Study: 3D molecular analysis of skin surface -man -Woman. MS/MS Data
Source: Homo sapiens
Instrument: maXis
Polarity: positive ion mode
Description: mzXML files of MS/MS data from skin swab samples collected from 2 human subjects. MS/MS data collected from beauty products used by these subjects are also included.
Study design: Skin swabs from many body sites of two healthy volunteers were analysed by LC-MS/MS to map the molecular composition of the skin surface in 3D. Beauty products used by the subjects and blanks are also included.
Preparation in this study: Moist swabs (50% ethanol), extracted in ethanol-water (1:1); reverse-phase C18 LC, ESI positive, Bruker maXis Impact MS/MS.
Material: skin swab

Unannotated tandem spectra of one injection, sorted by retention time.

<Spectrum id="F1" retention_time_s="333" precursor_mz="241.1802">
<mzs>241.178 196.127 223.167 100.084 195.083 201.097 109.112 123.125 180.079 209.119 239.171 239.091 199.123 179.145</mzs>
<intensities>999 263 206 178 158 158 154 154 154 154 154 142 129 101</intensities>
</Spectrum>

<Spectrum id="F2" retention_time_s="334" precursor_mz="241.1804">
<mzs>241.180 131.077 211.121 223.173 204.065 204.088 208.047 99.053 183.077 158.969 79.876 145.046 163.078 193.162</mzs>
<intensities>999 415 415 394 380 373 345 317 310 295 289 260 225 183</intensities>
</Spectrum>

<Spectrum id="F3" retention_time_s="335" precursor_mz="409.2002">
<mzs>409.196 317.254 170.825 407.290 128.072 273.102 361.115 269.075 111.091 407.192 328.994 216.180 165.102 247.103</mzs>
<intensities>999 178 165 165 162 162 156 147 135 135 132 129 126 123</intensities>
</Spectrum>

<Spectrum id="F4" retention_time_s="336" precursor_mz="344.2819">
<mzs>342.371 282.285 309.125 165.117 95.095 327.267 261.120 163.075 326.195 151.159 189.027 131.007 285.248 282.184</mzs>
<intensities>999 735 722 694 611 583 569 555 555 514 514 500 500 472</intensities>
</Spectrum>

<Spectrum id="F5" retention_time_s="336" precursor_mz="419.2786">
<mzs>231.169 352.099 209.940 391.141 148.092 259.217 355.108 181.119 394.754 223.134 353.156 313.204 417.220 399.080</mzs>
<intensities>999 919 899 879 859 859 859 840 819 799 680 659 640 620</intensities>
</Spectrum>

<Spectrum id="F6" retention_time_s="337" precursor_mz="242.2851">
<mzs>242.288 158.067 142.909 225.053 119.098 110.986 210.795</mzs>
<intensities>999 269 260 255 184 179 170</intensities>
</Spectrum>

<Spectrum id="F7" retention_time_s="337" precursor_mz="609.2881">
<mzs>311.138 439.223 435.336 598.843 298.167 220.115 554.388 191.115 410.185 171.107 343.137 521.635 383.141 594.366</mzs>
<intensities>999 746 683 670 632 620 620 594 594 582 582 582 569 569</intensities>
</Spectrum>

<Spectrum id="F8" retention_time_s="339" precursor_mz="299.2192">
<mzs>284.289 299.221 297.249 203.006 99.099 133.106 173.074 211.792 281.042 239.235 218.206 164.992 142.137 239.159</mzs>
<intensities>999 253 232 193 183 179 172 172 165 151 148 144 141 137</intensities>
</Spectrum>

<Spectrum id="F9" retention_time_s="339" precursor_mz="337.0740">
<mzs>335.218 298.136 290.889 317.214 190.043 299.760 276.248 151.102 299.167 303.240 255.968 321.275 135.049 293.206</mzs>
<intensities>999 420 360 353 341 317 311 299 286 280 268 244 238 238</intensities>
</Spectrum>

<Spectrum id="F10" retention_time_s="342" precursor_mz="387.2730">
<mzs>387.268 384.997 323.087 250.943 314.188 367.168 328.201 274.168 123.086 371.241 385.204 367.698 223.215 369.226</mzs>
<intensities>999 459 444 407 400 400 348 340 326 326 326 318 296 289</intensities>
</Spectrum>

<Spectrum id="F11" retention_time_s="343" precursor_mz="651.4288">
<mzs>651.426 648.429 265.159 634.938 591.337 588.326 273.020 394.252 449.083 247.018 487.908 631.023 549.329 135.093</mzs>
<intensities>999 163 153 126 120 118 110 110 105 103 103 103 99 97</intensities>
</Spectrum>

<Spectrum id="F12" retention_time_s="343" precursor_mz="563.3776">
<mzs>563.374 561.338 231.082 561.379 196.997 202.060 157.110 212.137 245.148 323.190 545.390 185.105 106.078 145.104</mzs>
<intensities>999 424 277 249 241 228 216 216 216 216 208 200 196 196</intensities>
</Spectrum>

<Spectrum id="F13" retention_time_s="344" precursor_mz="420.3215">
<mzs>420.322 417.273 110.080 373.142 107.091 156.085 375.209 134.109 157.098 179.071 227.136 291.200 179.799 171.137</mzs>
<intensities>999 990 825 605 578 568 495 486 467 467 467 467 449 431</intensities>
</Spectrum>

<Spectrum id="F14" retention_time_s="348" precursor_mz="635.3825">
<mzs>633.274 158.967 500.206 367.172 211.092 414.242 607.298 396.068 405.214 580.211 321.236 196.947 512.706 102.074</mzs>
<intensities>999 782 782 743 679 679 679 666 666 666 653 627 627 615</intensities>
</Spectrum>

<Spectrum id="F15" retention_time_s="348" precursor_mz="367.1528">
<mzs>367.152 325.145 290.299 284.130 350.178 326.098 344.666 272.951 364.663 321.233 194.092 321.101 361.902 365.218</mzs>
<intensities>999 255 192 179 179 175 175 162 155 149 146 139 139 139</intensities>
</Spectrum>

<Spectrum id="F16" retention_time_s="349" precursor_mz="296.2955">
<mzs>125.109 268.263 167.041 257.240 279.167 281.059 259.938 261.223 277.182 225.038 294.252 251.180 111.928 161.051</mzs>
<intensities>999 958 897 856 836 836 795 754 754 734 713 673 652 652</intensities>
</Spectrum>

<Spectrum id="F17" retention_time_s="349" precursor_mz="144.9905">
<mzs>103.964 131.969 118.140 87.956 104.058 104.022 132.083 144.990 123.970 120.112 133.966</mzs>
<intensities>999 768 546 512 427 384 376 367 341 239 230</intensities>
</Spectrum>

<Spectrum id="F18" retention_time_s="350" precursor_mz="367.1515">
<mzs>367.152 347.224 304.756 328.035 365.260 161.936 128.902 328.179 352.323 281.142 207.132 303.101 324.186 335.106</mzs>
<intensities>999 317 268 249 239 234 219 219 200 195 190 190 190 190</intensities>
</Spectrum>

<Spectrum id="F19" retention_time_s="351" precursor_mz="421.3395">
<mzs>421.339 298.679 128.063 296.290 316.149 363.332 309.206 318.267 287.009 355.689 419.198 232.130 294.167 308.730</mzs>
<intensities>999 113 109 109 107 107 98 98 87 85 85 83 83 83</intensities>
</Spectrum>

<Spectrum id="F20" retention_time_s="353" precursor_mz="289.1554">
<mzs>289.153 233.094 144.110 93.082 175.175 202.148 249.145 193.129 268.181 227.223 287.151 286.972 177.032 234.093</mzs>
<intensities>999 649 293 288 288 265 265 260 260 231 231 226 209 192</intensities>
</Spectrum>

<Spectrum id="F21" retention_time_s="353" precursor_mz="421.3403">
<mzs>421.338 353.291 187.994 320.303 394.233 242.024 334.202 399.725 87.038 134.091 341.231 363.331 97.108 155.111</mzs>
<intensities>999 119 107 105 105 103 103 103 97 97 97 97 95 93</intensities>
</Spectrum>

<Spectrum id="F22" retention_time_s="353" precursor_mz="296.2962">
<mzs>296.292 161.143 219.983 157.123 103.082 193.167 252.051 257.254 294.146 165.071 139.904 161.104 116.066 294.201</mzs>
<intensities>999 686 410 380 350 350 336 336 328 313 298 298 291 291</intensities>
</Spectrum>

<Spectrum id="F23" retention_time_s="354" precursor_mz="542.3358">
<mzs>424.471 221.138 351.043 437.182 501.507 394.190 489.532 181.058 481.001 524.617 497.224 238.003 523.296 446.309</mzs>
<intensities>999 952 936 921 921 873 873 859 811 765 733 718 718 702</intensities>
</Spectrum>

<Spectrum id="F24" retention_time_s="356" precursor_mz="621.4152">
<mzs>621.414 619.385 562.171 83.878 223.099 227.133 104.119 223.137 335.145 527.054 220.955 205.991 561.355 586.349</mzs>
<intensities>999 359 233 222 222 222 204 204 192 192 185 181 170 170</intensities>
</Spectrum>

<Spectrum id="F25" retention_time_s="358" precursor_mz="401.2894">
<mzs>296.295 401.291 310.094 387.881 303.098 355.145 158.085 296.332 321.254 314.361 228.133 281.244 284.278 360.151</mzs>
<intensities>999 866 256 256 251 251 241 236 236 231 212 202 197 197</intensities>
</Spectrum>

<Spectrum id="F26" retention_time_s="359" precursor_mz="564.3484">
<mzs>564.346 562.362 561.868 495.295 494.315 494.289 498.312 177.109 494.306 561.328 461.252 553.817 268.126 133.096</mzs>
<intensities>999 226 177 149 147 137 122 113 104 103 97 88 86 83</intensities>
</Spectrum>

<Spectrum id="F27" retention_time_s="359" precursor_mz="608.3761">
<mzs>608.371 605.885 606.391 605.393 597.879 396.247 455.088 539.320 605.297 540.359 605.549 606.357 400.975 592.388</mzs>
<intensities>999 336 196 186 170 168 157 152 147 142 139 139 137 132</intensities>
</Spectrum>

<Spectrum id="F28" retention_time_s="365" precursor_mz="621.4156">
<mzs>621.418 387.661 409.939 403.098 402.958 230.154 577.716 199.129 373.260 499.009 190.120 221.186 437.123 489.303</mzs>
<intensities>999 210 202 200 164 161 154 149 141 141 131 128 125 123</intensities>
</Spectrum>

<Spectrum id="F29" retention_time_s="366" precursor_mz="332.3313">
<mzs>332.331 290.112 135.104 330.679 225.247 119.095 313.190 120.097 91.066 281.249 115.059 295.192 330.313 103.054</mzs>
<intensities>999 153 143 135 125 115 115 112 110 110 107 105 105 102</intensities>
</Spectrum>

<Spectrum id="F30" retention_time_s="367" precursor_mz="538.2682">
<mzs>312.283 520.256 406.172 440.303 527.442 293.206 424.483 379.240 294.276 441.269 161.006 358.296 396.710 442.298</mzs>
<intensities>999 928 660 606 598 544 544 526 518 508 482 482 455 455</intensities>
</Spectrum>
